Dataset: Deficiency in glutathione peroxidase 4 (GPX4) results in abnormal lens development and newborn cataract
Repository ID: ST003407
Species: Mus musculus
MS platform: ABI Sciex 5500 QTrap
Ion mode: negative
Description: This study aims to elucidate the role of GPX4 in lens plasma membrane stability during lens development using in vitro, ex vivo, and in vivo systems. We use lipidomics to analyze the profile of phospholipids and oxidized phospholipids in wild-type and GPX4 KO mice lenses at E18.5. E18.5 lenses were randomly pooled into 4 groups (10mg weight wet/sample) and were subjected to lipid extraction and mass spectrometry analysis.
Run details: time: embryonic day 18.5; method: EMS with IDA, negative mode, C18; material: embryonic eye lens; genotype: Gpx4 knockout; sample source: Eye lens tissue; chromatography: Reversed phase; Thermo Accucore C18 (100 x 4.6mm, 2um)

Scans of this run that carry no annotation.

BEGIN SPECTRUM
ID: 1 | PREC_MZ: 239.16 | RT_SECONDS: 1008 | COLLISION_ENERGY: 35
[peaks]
154.27 = 60
154.79 = 14
170.71 = 10
174.13 = 14
178.34 = 38
190.58 = 13
194.41 = 100
196.25 = 54
198.13 = 16
218.43 = 18
END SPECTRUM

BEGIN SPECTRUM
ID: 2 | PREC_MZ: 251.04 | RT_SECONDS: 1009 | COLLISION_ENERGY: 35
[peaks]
121.25 = 9
149.16 = 19
166.30 = 28
178.48 = 100
202.43 = 22
206.42 = 42
207.38 = 18
210.24 = 57
222.36 = 68
230.41 = 39
END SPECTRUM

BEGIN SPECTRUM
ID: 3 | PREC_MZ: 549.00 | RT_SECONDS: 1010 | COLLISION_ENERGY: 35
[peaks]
301.39 = 69
320.29 = 80
364.46 = 69
384.35 = 85
404.38 = 100
408.34 = 66
428.38 = 75
468.38 = 94
508.46 = 76
528.46 = 96
END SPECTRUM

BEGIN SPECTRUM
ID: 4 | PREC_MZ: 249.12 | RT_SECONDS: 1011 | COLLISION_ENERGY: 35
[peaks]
154.27 = 21
160.25 = 25
164.16 = 56
180.46 = 100
186.90 = 4
188.17 = 44
204.15 = 17
228.14 = 42
249.26 = 19
END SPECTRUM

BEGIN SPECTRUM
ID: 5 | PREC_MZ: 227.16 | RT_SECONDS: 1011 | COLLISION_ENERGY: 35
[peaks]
134.16 = 16
142.36 = 72
158.25 = 14
162.32 = 100
178.80 = 74
182.90 = 9
186.24 = 16
206.15 = 15
206.60 = 15
208.53 = 14
END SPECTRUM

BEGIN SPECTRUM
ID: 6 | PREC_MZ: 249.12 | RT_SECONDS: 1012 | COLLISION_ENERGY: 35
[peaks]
164.25 = 18
204.68 = 70
208.46 = 12
220.23 = 22
228.28 = 100
229.08 = 22
END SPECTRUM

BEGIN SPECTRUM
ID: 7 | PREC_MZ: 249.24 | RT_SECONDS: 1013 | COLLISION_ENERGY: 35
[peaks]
116.01 = 9
180.12 = 37
204.48 = 56
228.33 = 100
249.30 = 84
END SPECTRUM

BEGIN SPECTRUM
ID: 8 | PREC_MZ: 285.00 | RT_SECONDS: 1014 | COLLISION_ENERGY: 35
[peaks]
180.44 = 64
196.41 = 36
200.51 = 36
210.66 = 90
216.26 = 100
220.23 = 39
222.49 = 41
238.31 = 45
244.51 = 81
264.36 = 69
END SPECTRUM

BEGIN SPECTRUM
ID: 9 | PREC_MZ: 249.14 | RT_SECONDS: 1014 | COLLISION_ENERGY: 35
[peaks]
145.42 = 19
154.11 = 24
204.21 = 17
204.64 = 22
206.64 = 19
208.39 = 24
228.38 = 100
229.14 = 14
249.38 = 54
END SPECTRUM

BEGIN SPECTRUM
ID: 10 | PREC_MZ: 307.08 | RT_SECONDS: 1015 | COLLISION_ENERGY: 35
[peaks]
116.31 = 30
158.15 = 19
170.20 = 19
182.43 = 21
202.67 = 21
218.27 = 28
242.32 = 28
246.34 = 28
266.38 = 100
286.45 = 36
END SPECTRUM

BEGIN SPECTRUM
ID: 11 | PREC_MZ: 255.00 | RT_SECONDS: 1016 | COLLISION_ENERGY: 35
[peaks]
120.60 = 15
142.28 = 37
150.35 = 17
170.39 = 96
190.31 = 26
194.32 = 20
206.65 = 16
214.38 = 100
226.48 = 17
234.23 = 44
END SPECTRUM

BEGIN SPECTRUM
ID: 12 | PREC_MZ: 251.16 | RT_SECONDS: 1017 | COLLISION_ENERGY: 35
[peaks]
116.32 = 11
146.41 = 15
178.47 = 100
182.43 = 8
186.28 = 8
204.36 = 12
206.50 = 25
210.35 = 47
222.38 = 56
230.45 = 56
END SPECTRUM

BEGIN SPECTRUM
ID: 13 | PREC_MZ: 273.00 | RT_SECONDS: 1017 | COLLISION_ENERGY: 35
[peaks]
142.18 = 31
148.30 = 75
162.31 = 30
168.34 = 65
180.54 = 60
192.40 = 30
204.49 = 59
226.24 = 51
232.33 = 100
252.36 = 99
END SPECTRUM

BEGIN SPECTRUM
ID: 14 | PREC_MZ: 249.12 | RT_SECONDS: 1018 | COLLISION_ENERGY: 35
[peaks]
112.08 = 9
144.15 = 26
162.34 = 23
164.38 = 68
184.98 = 9
208.37 = 100
228.29 = 19
249.18 = 72
END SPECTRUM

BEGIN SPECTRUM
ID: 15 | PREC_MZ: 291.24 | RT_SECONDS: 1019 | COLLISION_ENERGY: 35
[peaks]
166.54 = 34
182.42 = 23
186.35 = 100
206.19 = 51
222.34 = 22
230.44 = 33
242.40 = 15
250.46 = 27
262.80 = 32
270.33 = 44
END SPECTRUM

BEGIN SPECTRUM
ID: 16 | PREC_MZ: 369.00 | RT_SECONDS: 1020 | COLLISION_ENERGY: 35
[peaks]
204.35 = 36
216.57 = 25
244.41 = 36
264.37 = 45
284.57 = 43
304.35 = 39
308.35 = 77
324.47 = 25
328.34 = 100
348.36 = 100
END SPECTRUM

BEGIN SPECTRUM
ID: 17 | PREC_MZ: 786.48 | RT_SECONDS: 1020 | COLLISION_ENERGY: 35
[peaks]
152.38 = 8
280.63 = 36
281.46 = 3
416.64 = 100
418.59 = 11
434.59 = 64
436.69 = 21
699.15 = 45
END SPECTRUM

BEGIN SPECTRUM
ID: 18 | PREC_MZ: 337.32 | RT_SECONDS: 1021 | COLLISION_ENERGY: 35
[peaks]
116.52 = 21
212.41 = 28
230.28 = 22
232.35 = 69
246.30 = 26
252.44 = 23
256.39 = 23
276.34 = 48
316.46 = 100
317.38 = 21
END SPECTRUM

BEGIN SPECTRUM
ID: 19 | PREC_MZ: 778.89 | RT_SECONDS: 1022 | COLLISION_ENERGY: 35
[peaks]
254.65 = 100
362.49 = 15
437.58 = 21
468.41 = 40
470.70 = 39
479.74 = 52
534.36 = 25
586.59 = 18
718.23 = 52
778.80 = 18
END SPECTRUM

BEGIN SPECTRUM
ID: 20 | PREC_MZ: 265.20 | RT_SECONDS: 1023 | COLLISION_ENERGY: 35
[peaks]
136.31 = 45
158.33 = 73
180.43 = 100
184.44 = 30
216.00 = 22
218.36 = 31
220.42 = 66
236.32 = 35
244.33 = 55
246.55 = 33
END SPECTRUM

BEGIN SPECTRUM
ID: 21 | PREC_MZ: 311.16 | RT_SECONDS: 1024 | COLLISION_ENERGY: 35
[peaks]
118.23 = 50
138.41 = 49
142.38 = 73
162.35 = 76
186.31 = 100
206.30 = 59
226.21 = 75
250.51 = 46
270.37 = 71
290.38 = 62
END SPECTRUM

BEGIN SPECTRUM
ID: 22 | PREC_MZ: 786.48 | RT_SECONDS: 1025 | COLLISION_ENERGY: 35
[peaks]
280.63 = 31
302.52 = 5
309.00 = 8
416.65 = 100
434.62 = 78
435.24 = 5
436.69 = 11
699.11 = 24
768.91 = 3
END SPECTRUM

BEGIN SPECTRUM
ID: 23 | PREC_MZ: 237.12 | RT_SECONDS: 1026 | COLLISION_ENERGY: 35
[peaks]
152.64 = 3
216.27 = 100
218.31 = 14
218.68 = 5
END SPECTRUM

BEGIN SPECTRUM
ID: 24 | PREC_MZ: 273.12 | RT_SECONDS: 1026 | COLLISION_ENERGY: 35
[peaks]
148.40 = 39
166.37 = 48
168.09 = 94
170.30 = 89
188.84 = 82
204.25 = 42
206.30 = 65
208.45 = 61
232.44 = 100
252.14 = 85
END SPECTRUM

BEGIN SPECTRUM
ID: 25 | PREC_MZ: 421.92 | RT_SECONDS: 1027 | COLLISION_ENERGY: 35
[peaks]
161.34 = 9
165.05 = 9
238.02 = 4
360.25 = 10
361.15 = 35
365.34 = 8
381.36 = 14
383.32 = 18
401.26 = 100
403.26 = 70
END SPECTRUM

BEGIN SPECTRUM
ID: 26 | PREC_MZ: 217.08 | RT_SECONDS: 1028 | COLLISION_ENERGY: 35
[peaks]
112.27 = 45
132.36 = 48
152.34 = 32
154.43 = 15
156.25 = 57
176.51 = 52
178.50 = 19
196.45 = 100
198.35 = 15
199.32 = 26
END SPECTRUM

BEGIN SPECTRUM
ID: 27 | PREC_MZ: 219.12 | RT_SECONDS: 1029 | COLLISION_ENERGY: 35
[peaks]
154.28 = 17
155.40 = 6
156.37 = 20
158.26 = 13
170.40 = 6
171.39 = 10
172.45 = 100
176.31 = 7
178.31 = 10
198.38 = 35
END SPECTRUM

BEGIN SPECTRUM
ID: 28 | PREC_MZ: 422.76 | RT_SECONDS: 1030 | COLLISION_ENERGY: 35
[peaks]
298.39 = 32
300.11 = 6
342.49 = 5
358.20 = 14
360.25 = 7
362.21 = 32
382.29 = 32
384.25 = 14
402.27 = 100
404.27 = 44
END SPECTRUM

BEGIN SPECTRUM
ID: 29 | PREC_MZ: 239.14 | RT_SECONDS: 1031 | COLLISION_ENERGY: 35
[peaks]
218.33 = 100
220.20 = 8
239.35 = 9
END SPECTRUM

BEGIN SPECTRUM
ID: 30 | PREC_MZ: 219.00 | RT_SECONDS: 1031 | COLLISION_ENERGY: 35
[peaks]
154.11 = 24
156.37 = 14
158.30 = 8
170.68 = 10
172.45 = 100
178.32 = 3
198.46 = 28
200.04 = 5
END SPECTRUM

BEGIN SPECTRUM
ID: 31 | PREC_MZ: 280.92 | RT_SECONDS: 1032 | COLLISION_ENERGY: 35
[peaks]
176.21 = 5
196.26 = 5
214.43 = 3
234.28 = 100
238.40 = 29
240.54 = 8
260.38 = 8
262.50 = 5
END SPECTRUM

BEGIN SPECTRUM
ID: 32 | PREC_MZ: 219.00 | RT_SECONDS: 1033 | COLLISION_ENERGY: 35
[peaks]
146.21 = 4
154.23 = 45
154.89 = 6
156.40 = 17
157.23 = 5
158.24 = 24
171.51 = 18
172.44 = 100
198.43 = 18
200.52 = 8
END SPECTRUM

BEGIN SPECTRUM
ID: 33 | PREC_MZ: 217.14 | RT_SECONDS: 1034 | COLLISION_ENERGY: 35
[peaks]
148.23 = 14
152.19 = 13
154.68 = 9
156.36 = 100
172.27 = 10
176.59 = 8
178.23 = 9
188.31 = 9
196.35 = 37
198.42 = 29
END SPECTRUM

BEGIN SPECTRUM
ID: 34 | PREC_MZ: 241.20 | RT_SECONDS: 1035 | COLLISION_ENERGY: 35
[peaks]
130.36 = 5
136.49 = 8
156.44 = 7
164.40 = 7
178.68 = 4
180.72 = 5
196.22 = 6
202.20 = 5
220.34 = 100
222.32 = 11
END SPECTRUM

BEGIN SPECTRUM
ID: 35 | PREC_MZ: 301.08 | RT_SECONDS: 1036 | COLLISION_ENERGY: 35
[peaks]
152.27 = 21
172.29 = 38
176.49 = 22
196.33 = 24
236.34 = 35
240.26 = 22
254.34 = 32
280.27 = 100
282.27 = 24
301.42 = 20
END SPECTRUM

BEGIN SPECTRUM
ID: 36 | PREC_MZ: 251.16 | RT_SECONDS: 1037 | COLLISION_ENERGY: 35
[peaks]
121.96 = 30
144.39 = 15
148.42 = 17
158.38 = 20
160.16 = 25
186.26 = 15
206.52 = 28
210.31 = 57
230.40 = 100
251.18 = 30
END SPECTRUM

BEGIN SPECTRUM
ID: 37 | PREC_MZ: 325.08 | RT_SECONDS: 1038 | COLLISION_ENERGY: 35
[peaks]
116.17 = 9
220.31 = 16
236.90 = 18
244.51 = 18
260.49 = 12
278.50 = 11
284.36 = 17
286.12 = 10
304.41 = 100
306.47 = 27
END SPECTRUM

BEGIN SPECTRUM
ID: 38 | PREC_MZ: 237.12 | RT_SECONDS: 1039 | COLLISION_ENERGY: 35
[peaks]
132.33 = 6
133.97 = 6
136.07 = 40
152.28 = 11
153.09 = 5
172.92 = 3
216.31 = 100
218.25 = 10
218.76 = 10
237.19 = 16
END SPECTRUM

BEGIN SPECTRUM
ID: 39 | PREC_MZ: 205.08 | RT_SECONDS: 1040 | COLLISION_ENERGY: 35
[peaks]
116.30 = 51
120.23 = 92
136.18 = 22
140.38 = 31
144.34 = 26
156.06 = 24
158.32 = 100
160.32 = 28
164.43 = 52
184.31 = 69
END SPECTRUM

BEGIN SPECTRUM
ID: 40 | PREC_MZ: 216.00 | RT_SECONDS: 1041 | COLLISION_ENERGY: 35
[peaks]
147.49 = 5
155.35 = 100
156.19 = 8
167.35 = 3
171.19 = 10
195.17 = 7
END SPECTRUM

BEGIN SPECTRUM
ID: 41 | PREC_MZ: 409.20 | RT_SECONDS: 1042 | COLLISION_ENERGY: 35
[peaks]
294.23 = 100
304.33 = 92
312.33 = 57
320.28 = 31
324.46 = 40
328.33 = 33
344.41 = 38
368.49 = 61
388.36 = 59
390.40 = 36
END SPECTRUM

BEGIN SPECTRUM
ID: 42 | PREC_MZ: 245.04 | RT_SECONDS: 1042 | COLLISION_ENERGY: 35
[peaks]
152.85 = 15
162.30 = 16
172.56 = 21
178.17 = 20
180.29 = 100
198.49 = 40
204.49 = 78
216.48 = 33
224.50 = 92
226.21 = 22
END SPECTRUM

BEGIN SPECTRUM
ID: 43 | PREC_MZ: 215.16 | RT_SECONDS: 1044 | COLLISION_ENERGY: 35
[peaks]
130.19 = 7
152.46 = 10
154.34 = 100
156.41 = 66
167.12 = 8
186.60 = 8
194.29 = 12
194.70 = 15
196.45 = 13
215.52 = 21
END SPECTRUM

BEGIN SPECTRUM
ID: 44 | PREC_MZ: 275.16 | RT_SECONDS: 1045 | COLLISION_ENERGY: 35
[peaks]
142.33 = 23
162.54 = 24
170.34 = 45
202.14 = 21
210.52 = 40
214.32 = 53
230.47 = 21
232.32 = 69
234.27 = 23
254.51 = 100
END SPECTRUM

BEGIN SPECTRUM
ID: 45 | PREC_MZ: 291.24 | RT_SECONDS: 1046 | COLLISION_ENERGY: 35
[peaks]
166.30 = 32
186.33 = 100
204.61 = 13
206.23 = 44
208.56 = 13
210.60 = 27
230.62 = 39
234.24 = 15
270.33 = 57
271.28 = 37
END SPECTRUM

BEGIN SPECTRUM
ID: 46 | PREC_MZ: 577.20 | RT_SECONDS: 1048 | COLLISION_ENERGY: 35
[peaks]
322.54 = 58
328.30 = 57
348.41 = 60
352.34 = 95
372.54 = 70
392.47 = 100
412.38 = 83
432.40 = 84
472.44 = 52
558.58 = 58
END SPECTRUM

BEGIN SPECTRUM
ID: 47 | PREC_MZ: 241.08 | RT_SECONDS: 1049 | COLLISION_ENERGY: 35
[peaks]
116.53 = 43
132.35 = 100
148.54 = 19
150.16 = 36
154.38 = 42
158.38 = 63
192.40 = 21
196.36 = 50
212.62 = 19
220.31 = 83
END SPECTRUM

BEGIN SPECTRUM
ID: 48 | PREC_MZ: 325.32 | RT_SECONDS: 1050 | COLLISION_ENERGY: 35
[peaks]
170.45 = 21
176.43 = 23
208.36 = 14
216.36 = 16
220.41 = 19
221.39 = 14
264.17 = 15
284.38 = 24
304.44 = 100
306.38 = 24
END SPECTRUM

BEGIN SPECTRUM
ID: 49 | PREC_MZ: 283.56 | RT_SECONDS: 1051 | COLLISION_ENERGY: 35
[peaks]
149.11 = 8
169.71 = 8
174.36 = 20
178.39 = 17
222.53 = 9
223.29 = 23
238.34 = 9
243.38 = 31
263.30 = 10
283.29 = 100
END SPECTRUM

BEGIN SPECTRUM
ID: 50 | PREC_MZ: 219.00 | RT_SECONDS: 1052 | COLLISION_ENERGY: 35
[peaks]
154.23 = 13
155.16 = 4
156.37 = 8
171.34 = 5
172.41 = 100
173.71 = 7
178.45 = 5
198.04 = 6
198.48 = 3
END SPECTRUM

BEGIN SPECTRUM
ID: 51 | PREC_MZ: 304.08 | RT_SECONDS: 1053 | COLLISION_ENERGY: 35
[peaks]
135.40 = 17
157.32 = 19
196.45 = 15
197.34 = 100
199.56 = 17
223.29 = 29
239.31 = 25
243.47 = 33
263.40 = 29
283.32 = 27
END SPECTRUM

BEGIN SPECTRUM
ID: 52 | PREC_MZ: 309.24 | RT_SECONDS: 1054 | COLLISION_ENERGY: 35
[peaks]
135.33 = 61
164.76 = 10
180.26 = 17
204.36 = 100
220.37 = 9
222.48 = 13
224.35 = 39
248.16 = 14
268.44 = 19
288.34 = 36
END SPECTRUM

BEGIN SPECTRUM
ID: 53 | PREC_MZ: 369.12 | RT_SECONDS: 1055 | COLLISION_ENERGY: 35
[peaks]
116.28 = 32
178.36 = 27
216.43 = 28
244.49 = 86
264.33 = 98
284.30 = 54
304.38 = 27
308.38 = 62
328.43 = 100
348.42 = 46
END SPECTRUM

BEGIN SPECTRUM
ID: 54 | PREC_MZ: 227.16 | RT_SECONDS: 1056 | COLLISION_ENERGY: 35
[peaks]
142.32 = 84
154.33 = 29
158.39 = 21
162.31 = 100
178.56 = 29
182.31 = 21
186.43 = 29
198.33 = 15
206.32 = 47
227.28 = 17
END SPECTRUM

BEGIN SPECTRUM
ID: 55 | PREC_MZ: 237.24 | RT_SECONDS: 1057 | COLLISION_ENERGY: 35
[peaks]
128.38 = 33
132.21 = 64
136.22 = 67
152.43 = 98
166.13 = 22
172.70 = 20
176.28 = 27
192.34 = 65
216.38 = 100
217.97 = 22
END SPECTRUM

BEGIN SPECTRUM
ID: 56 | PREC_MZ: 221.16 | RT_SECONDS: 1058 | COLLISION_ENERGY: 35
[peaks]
112.27 = 10
132.25 = 12
146.04 = 7
148.25 = 100
154.30 = 32
156.34 = 19
174.36 = 8
176.55 = 10
180.28 = 8
221.11 = 11
END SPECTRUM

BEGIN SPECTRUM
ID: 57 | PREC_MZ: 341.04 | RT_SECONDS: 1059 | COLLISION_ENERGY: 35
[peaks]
192.35 = 20
208.57 = 35
216.34 = 67
236.44 = 55
252.47 = 16
260.50 = 20
280.69 = 17
300.41 = 55
320.41 = 100
322.64 = 18
END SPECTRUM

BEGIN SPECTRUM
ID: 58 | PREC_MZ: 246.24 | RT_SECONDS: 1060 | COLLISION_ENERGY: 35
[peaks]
155.33 = 8
185.32 = 3
199.49 = 100
200.50 = 5
246.21 = 5
END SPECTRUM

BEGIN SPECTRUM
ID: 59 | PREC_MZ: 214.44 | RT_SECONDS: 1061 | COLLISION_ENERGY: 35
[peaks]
130.30 = 7
154.08 = 7
155.38 = 100
156.46 = 11
214.83 = 8
END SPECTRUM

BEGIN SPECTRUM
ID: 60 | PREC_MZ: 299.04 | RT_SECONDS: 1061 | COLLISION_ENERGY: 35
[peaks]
154.26 = 42
170.77 = 19
174.62 = 22
196.34 = 100
214.44 = 52
218.44 = 22
238.31 = 86
258.36 = 28
278.38 = 39
299.32 = 35
END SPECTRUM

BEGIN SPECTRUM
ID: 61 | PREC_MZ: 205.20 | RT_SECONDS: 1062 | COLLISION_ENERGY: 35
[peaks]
112.27 = 20
116.14 = 29
120.33 = 87
136.22 = 27
140.49 = 77
158.28 = 44
161.05 = 63
164.24 = 100
184.21 = 47
186.31 = 33
END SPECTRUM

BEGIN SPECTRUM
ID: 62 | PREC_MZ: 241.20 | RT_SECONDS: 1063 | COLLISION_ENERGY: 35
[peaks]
116.26 = 59
132.30 = 100
152.38 = 16
154.24 = 24
158.31 = 23
180.22 = 18
196.45 = 52
200.29 = 17
220.40 = 70
222.44 = 25
END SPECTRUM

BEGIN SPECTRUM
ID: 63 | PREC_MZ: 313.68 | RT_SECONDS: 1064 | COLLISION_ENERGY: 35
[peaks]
112.30 = 28
231.98 = 10
243.36 = 8
249.08 = 28
253.90 = 7
267.13 = 13
267.56 = 6
273.25 = 6
295.34 = 25
313.49 = 100
END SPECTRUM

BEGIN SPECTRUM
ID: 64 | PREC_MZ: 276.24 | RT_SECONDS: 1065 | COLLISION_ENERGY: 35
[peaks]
131.81 = 11
132.33 = 25
134.16 = 32
176.22 = 28
178.32 = 16
179.10 = 11
233.59 = 28
255.57 = 14
256.32 = 21
276.34 = 100
END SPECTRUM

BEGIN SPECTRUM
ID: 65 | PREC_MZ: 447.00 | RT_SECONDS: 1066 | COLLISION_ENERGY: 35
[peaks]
298.40 = 48
302.41 = 55
316.47 = 45
322.47 = 57
326.40 = 36
342.43 = 49
346.38 = 52
386.41 = 54
406.34 = 100
426.31 = 55
END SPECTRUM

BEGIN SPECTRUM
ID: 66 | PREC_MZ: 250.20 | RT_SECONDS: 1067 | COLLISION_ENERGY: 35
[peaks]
155.51 = 9
161.50 = 9
181.08 = 4
213.56 = 100
214.44 = 7
END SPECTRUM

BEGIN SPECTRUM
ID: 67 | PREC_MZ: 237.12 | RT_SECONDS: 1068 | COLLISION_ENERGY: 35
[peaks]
124.51 = 19
134.33 = 36
136.21 = 50
142.33 = 18
152.40 = 73
166.37 = 18
192.34 = 18
196.42 = 33
200.39 = 17
216.41 = 100
END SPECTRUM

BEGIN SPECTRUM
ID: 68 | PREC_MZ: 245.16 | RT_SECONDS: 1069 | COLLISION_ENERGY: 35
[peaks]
140.64 = 24
160.53 = 21
168.60 = 21
178.56 = 24
180.31 = 100
184.23 = 24
196.46 = 23
204.43 = 86
216.34 = 44
224.26 = 90
END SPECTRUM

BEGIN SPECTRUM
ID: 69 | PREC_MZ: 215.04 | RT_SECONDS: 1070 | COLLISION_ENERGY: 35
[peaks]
154.22 = 20
155.40 = 46
156.40 = 100
157.04 = 16
196.89 = 5
END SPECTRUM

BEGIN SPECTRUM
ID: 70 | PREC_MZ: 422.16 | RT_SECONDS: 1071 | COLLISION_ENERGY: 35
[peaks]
164.75 = 100
213.39 = 41
297.31 = 50
317.79 = 41
321.30 = 52
337.26 = 68
353.44 = 61
361.41 = 45
381.43 = 68
401.37 = 77
END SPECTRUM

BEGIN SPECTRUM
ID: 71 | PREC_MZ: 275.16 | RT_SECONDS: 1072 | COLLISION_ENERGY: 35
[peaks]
146.58 = 35
170.12 = 25
190.27 = 45
206.07 = 42
207.06 = 52
214.32 = 20
232.21 = 30
234.32 = 30
254.38 = 100
256.22 = 20
END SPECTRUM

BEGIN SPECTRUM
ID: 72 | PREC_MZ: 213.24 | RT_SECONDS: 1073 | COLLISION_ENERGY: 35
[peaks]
118.35 = 26
124.46 = 8
144.31 = 14
152.52 = 16
155.55 = 9
168.34 = 38
172.42 = 24
192.22 = 46
197.39 = 100
213.53 = 11
END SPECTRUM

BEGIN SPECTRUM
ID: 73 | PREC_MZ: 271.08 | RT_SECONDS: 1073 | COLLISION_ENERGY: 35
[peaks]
142.19 = 61
162.44 = 41
166.21 = 90
186.50 = 56
204.66 = 50
208.63 = 36
210.36 = 81
230.29 = 100
232.74 = 30
250.37 = 93
END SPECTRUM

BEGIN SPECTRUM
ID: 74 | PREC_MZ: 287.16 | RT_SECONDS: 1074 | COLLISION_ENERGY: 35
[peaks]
112.25 = 35
116.25 = 13
132.29 = 49
133.08 = 7
182.59 = 10
226.34 = 9
232.23 = 100
240.46 = 14
246.27 = 13
266.30 = 12
END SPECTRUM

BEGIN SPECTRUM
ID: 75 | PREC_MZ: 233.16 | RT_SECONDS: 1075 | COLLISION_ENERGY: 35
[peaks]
132.16 = 15
134.17 = 62
166.56 = 36
172.02 = 5
186.60 = 24
188.21 = 8
214.20 = 100
215.28 = 41
END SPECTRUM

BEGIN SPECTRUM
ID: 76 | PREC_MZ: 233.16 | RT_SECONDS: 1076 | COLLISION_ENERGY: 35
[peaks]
132.22 = 9
134.17 = 27
158.32 = 6
164.28 = 11
166.38 = 8
186.46 = 9
188.38 = 5
204.44 = 8
212.29 = 17
214.23 = 100
END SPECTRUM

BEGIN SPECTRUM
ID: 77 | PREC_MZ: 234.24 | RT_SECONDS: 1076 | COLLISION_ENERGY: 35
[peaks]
132.12 = 22
134.14 = 84
134.68 = 3
136.10 = 62
193.55 = 6
205.66 = 4
213.45 = 8
215.49 = 22
216.55 = 19
234.11 = 100
END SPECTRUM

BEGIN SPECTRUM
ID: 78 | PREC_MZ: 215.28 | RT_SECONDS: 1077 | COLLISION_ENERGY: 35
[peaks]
154.11 = 5
155.37 = 31
156.42 = 100
194.42 = 23
215.60 = 20
END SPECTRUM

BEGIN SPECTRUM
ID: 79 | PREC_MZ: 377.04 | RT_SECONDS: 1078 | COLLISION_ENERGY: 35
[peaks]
194.30 = 30
232.62 = 17
272.30 = 29
296.33 = 24
308.30 = 17
312.52 = 21
316.44 = 100
328.39 = 21
336.40 = 73
356.46 = 75
END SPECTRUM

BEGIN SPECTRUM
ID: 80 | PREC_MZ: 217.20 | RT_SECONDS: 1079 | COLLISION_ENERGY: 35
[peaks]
112.22 = 54
118.21 = 24
132.54 = 39
148.20 = 22
166.47 = 28
170.67 = 41
176.39 = 54
196.29 = 100
198.63 = 33
217.38 = 46
END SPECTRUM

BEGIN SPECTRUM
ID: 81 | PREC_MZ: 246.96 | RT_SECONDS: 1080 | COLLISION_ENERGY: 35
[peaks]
142.32 = 15
162.27 = 17
176.34 = 23
198.29 = 23
200.53 = 100
201.23 = 20
202.18 = 20
206.38 = 52
218.36 = 16
226.40 = 65
END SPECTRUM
